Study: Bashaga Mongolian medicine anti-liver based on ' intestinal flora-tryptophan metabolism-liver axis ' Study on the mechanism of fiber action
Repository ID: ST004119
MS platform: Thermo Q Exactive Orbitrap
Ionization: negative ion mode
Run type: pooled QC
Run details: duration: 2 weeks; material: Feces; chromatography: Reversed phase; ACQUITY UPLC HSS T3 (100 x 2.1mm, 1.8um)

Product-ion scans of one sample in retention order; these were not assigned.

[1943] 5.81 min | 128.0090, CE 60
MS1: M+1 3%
strong (>30%): 50.3208 51.8821 66.9330 73.8770 75.6459 79.8194 92.3427 94.4383 111.2754 124.1025

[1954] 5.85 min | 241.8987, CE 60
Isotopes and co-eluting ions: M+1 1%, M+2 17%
strong (>30%): 103.9189
medium (5-30%): 61.9869

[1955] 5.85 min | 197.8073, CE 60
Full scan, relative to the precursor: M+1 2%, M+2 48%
strong (>30%): 160.8410 162.8382
medium (5-30%): 61.9869

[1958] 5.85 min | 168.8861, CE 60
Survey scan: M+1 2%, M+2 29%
strong (>30%): 61.9869 122.8930
weak (<5%): 65.7558 86.8364 92.3420 102.1173

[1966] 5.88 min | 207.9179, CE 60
strong (>30%): 61.9869
medium (5-30%): 59.0909 61.9084 63.0762 80.0604 108.0403 163.0636

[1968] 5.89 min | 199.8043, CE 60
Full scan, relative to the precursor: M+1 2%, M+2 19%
strong (>30%): 162.8380 164.8351
medium (5-30%): 61.9870
weak (<5%): 56.9720 60.9237 91.0334

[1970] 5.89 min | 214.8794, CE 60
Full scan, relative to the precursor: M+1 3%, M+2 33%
strong (>30%): 61.9869 122.8929
medium (5-30%): 144.0081

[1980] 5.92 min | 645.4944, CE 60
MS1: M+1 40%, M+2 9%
strong (>30%): 126.8541 148.9398 172.0747 295.0153 599.8229

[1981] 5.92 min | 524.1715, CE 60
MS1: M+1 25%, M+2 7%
strong (>30%): 78.9576
medium (5-30%): 126.9369 167.1022 178.9253 340.0619 394.7797 457.5308 510.1413

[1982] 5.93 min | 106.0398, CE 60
strong (>30%): 64.0177 65.0130 83.7359 95.5807

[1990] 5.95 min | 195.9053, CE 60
strong (>30%): 103.9189 160.8410
medium (5-30%): 61.9870

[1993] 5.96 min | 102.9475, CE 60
strong (>30%): 80.0659 87.9235 89.1185 92.3433 97.7896 98.1958

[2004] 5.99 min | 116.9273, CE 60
strong (>30%): 99.9244
medium (5-30%): 100.9245 116.9273

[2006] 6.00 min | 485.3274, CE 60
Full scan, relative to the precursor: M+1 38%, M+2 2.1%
strong (>30%): 92.3442
medium (5-30%): 65.2725 70.4121 86.0265 95.6890 110.3213 309.0923

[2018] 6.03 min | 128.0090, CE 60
strong (>30%): 52.4124 53.6672 73.9864 82.2315 91.3704 93.4459 95.5363 121.5761

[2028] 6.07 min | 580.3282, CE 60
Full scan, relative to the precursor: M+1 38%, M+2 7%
strong (>30%): 116.0494 144.0445
medium (5-30%): 114.0834 131.0366 146.0607 327.0425 357.3582 475.0114 495.5332 528.9478

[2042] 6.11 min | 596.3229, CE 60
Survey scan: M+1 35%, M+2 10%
strong (>30%): 160.0393
medium (5-30%): 71.0819 132.0444 190.1313 262.8780 266.7281 329.9677 455.7607 478.1083

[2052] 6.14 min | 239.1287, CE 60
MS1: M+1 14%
strong (>30%): 95.0487 101.9236 139.0391
medium (5-30%): 60.0596 61.9869 70.0748 79.0185 91.0852 99.8721 102.9928 113.1429 115.9088 179.1085

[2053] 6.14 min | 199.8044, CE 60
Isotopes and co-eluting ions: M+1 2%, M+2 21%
strong (>30%): 162.8381 164.8352
medium (5-30%): 61.9869 108.9936 154.9309
weak (<5%): 53.0006

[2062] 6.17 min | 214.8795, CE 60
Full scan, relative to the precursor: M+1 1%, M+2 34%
strong (>30%): 61.9869 122.8929
medium (5-30%): 144.0079

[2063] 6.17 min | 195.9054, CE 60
strong (>30%): 103.9189 160.8411
medium (5-30%): 61.9869

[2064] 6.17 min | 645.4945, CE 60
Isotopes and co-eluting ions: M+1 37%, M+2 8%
strong (>30%): 57.0998 65.4081 92.3410 183.7132 345.1531 427.8463 498.9163

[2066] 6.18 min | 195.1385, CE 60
strong (>30%): 103.9188 160.8411
medium (5-30%): 61.9869

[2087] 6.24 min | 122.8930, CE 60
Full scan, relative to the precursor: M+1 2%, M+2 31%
strong (>30%): 50.0807 61.9868 111.1096 120.9821

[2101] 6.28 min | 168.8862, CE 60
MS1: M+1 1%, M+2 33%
strong (>30%): 61.9869 122.8931
medium (5-30%): 92.3413
weak (<5%): 55.1058 57.6513 77.5447 84.7507

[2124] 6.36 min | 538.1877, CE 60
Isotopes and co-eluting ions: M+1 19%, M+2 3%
strong (>30%): 78.9576
medium (5-30%): 62.9628 79.9561 96.9584
weak (<5%): 223.1168 247.8893

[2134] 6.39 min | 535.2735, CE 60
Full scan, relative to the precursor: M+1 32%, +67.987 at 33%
strong (>30%): 79.9559 95.9507 96.9589
medium (5-30%): 78.9572 83.0488 163.0057 181.1653 259.0168 313.1483 520.8514
weak (<5%): 125.0032

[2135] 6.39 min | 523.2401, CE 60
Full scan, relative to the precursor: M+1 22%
strong (>30%): 61.9869 78.9574
medium (5-30%): 53.9537 350.9979 368.6661

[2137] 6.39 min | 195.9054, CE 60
strong (>30%): 103.9188 160.8411
medium (5-30%): 61.9870

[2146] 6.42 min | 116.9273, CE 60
strong (>30%): 99.9244
medium (5-30%): 100.9245 116.9274

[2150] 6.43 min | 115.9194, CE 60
strong (>30%): 99.9244
medium (5-30%): 115.9194
weak (<5%): 100.9245

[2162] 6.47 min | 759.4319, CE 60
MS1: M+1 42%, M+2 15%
strong (>30%): 92.0682 190.8651 273.9557 273.9912 388.7880 535.3018 661.9244

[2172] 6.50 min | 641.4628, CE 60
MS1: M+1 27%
strong (>30%): 55.9416 75.8972 114.1143 163.0795 356.8220 512.1520 627.4230

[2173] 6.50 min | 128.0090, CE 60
strong (>30%): 87.8996 89.3250 92.3429 93.4650 107.3979 116.3526 120.4321 124.2367

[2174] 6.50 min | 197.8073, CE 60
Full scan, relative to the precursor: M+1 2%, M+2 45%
strong (>30%): 160.8412 162.8382
medium (5-30%): 61.9868

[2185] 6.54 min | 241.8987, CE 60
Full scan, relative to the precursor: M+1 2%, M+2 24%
strong (>30%): 103.9188
medium (5-30%): 61.9869

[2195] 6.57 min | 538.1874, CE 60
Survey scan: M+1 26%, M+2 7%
strong (>30%): 78.9576
medium (5-30%): 96.9585
weak (<5%): 62.9627 99.9245 136.9082

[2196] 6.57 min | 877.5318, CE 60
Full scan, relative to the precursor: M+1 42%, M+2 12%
strong (>30%): 78.9576

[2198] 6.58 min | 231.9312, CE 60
strong (>30%): 50.1426 62.1582 63.2897 65.5292 78.6055 92.3403 92.3455 97.8337 99.9243 108.1115 118.2171

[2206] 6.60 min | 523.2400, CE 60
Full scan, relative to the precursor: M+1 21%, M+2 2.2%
strong (>30%): 61.9869 78.9576
medium (5-30%): 96.9589 119.0547 360.1472

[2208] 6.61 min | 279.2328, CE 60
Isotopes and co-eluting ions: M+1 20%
strong (>30%): 57.0332 119.5250 188.2887 236.9700

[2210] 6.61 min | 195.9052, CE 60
strong (>30%): 103.9189 160.8413
medium (5-30%): 61.9870

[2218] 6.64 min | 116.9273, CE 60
strong (>30%): 99.9244
medium (5-30%): 100.9245 116.9272

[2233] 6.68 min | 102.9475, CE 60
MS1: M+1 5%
strong (>30%): 50.9909 51.1259 52.5576 60.6348 66.1261 70.5349 78.3405 85.8259 87.9234 92.3399 92.3447

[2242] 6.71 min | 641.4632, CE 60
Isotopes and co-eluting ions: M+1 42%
strong (>30%): 188.1913 232.1281 235.2155 375.3471 443.2371

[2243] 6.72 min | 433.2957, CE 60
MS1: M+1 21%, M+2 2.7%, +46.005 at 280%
strong (>30%): 78.9576
medium (5-30%): 109.9294 244.2820 401.2558 418.6619

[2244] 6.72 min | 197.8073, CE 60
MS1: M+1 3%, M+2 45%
strong (>30%): 160.8410 162.8381
medium (5-30%): 61.9868

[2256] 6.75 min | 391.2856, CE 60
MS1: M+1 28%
strong (>30%): 57.0330 69.0331 343.2645 345.2798 391.2846
medium (5-30%): 70.0366 109.0648 123.0802 327.2683

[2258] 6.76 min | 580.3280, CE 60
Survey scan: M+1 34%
strong (>30%): 116.0493 144.0445
medium (5-30%): 131.0364 146.0602 162.0543 325.8784
weak (<5%): 54.0564 69.9354 73.1025 97.8562 133.8983 346.0205 489.8486 515.0231

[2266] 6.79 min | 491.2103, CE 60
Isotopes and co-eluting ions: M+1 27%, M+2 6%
strong (>30%): 99.9244 115.9193 116.9272
medium (5-30%): 61.9869 74.9523 87.9239 103.9192 275.0153 311.3034 328.0843 333.7176 445.2068

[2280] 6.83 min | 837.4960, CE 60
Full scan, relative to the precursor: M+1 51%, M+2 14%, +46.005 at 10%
strong (>30%): 87.9234 103.9186 236.9807 245.8022 280.2435 348.8323 643.0734 756.3126

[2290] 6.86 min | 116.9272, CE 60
strong (>30%): 99.9245
medium (5-30%): 100.9246 116.9273

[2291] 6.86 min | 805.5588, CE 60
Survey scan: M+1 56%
strong (>30%): 101.9044 180.0800 238.1784 253.0519 317.3909 334.1697 415.4259 533.3615 675.2592

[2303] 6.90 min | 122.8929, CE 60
strong (>30%): 56.2786 56.7205 57.3726 60.4568 63.3980 69.4049 92.3423 95.0121 118.8602

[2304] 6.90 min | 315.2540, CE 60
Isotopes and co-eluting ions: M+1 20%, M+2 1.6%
strong (>30%): 62.0029 110.1429 142.9406 273.3345

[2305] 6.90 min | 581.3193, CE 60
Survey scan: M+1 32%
strong (>30%): 61.9869
medium (5-30%): 116.0490
weak (<5%): 144.0444

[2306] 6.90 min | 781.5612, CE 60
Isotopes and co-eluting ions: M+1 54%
strong (>30%): 92.3424
medium (5-30%): 56.9039 64.4143 104.3698 105.6274 139.9653 152.9406 176.2432 352.5585

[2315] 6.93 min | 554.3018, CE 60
strong (>30%): 78.9577
medium (5-30%): 95.0087 128.1209 237.1310 389.7490 408.2438 448.3600

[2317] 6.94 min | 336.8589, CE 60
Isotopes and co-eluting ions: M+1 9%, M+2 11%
strong (>30%): 66.0079 96.9587 240.9948 332.8407

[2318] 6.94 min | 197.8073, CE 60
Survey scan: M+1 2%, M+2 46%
strong (>30%): 160.8409 162.8380
medium (5-30%): 61.9869
